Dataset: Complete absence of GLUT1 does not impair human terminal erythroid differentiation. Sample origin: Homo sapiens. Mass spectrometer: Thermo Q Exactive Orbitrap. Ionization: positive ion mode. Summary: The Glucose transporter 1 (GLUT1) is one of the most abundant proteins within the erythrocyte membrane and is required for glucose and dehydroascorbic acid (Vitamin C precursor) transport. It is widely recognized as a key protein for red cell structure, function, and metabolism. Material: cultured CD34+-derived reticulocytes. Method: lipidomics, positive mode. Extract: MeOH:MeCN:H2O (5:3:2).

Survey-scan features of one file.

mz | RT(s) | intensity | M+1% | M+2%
784.5471 | 154 | 1.6e5 | 48 | -
706.5014 | 154 | 1.5e5 | - | -
631.5043 | 154 | 1.4e5 | - | -
770.5685 | 154 | 1.4e5 | 45 | -
856.5102 | 154 | 1.1e5 | - | -
780.5167 | 154 | 7.6e4 | - | -
828.5380 | 154 | 7.5e4 | - | -
810.5626 | 154 | 5.5e4 | - | -
161.0143 | 154 | 3.7e4 | - | -
285.2424 | 154 | 2.7e4 | - | -
649.5220 | 155 | 1.1e5 | - | -
225.1596 | 155 | 3.5e4 | - | -
623.5029 | 156 | 6.1e4 | - | -
870.6202 | 156 | 5.1e4 | - | -
489.3169 | 156 | 2.6e4 | - | -
691.5375 | 158 | 2.1e5 | - | -
463.3777 | 158 | 1.9e5 | - | -
782.5687 | 158 | 1.6e5 | 46 | -
506.4204 | 158 | 1.4e5 | - | -
974.6557 | 158 | 1.2e5 | - | -
457.2715 | 158 | 8.6e4 | - | -
772.5834 | 158 | 8.4e4 | - | -
858.5250 | 158 | 8.3e4 | - | -
623.5712 | 158 | 5.8e4 | - | -
209.1536 | 158 | 3.4e4 | - | -
478.2815 | 158 | 3.0e4 | - | -
249.2534 | 159 | 1.9e5 | - | -
139.1229 | 159 | 1.7e5 | - | -
235.2377 | 159 | 1.5e5 | - | -
1004.7165 | 159 | 1.3e5 | - | -
722.5095 | 159 | 1.2e5 | - | -
445.3671 | 159 | 1.2e5 | - | -
275.1641 | 159 | 1.1e5 | - | -
389.3046 | 159 | 9.8e4 | - | -
263.2691 | 159 | 9.3e4 | - | -
779.5219 | 159 | 7.3e4 | - | -
294.1777 | 159 | 4.1e4 | - | -
415.2439 | 159 | 3.9e4 | - | -
435.2701 | 159 | 3.9e4 | - | -
517.3119 | 159 | 3.5e4 | - | -
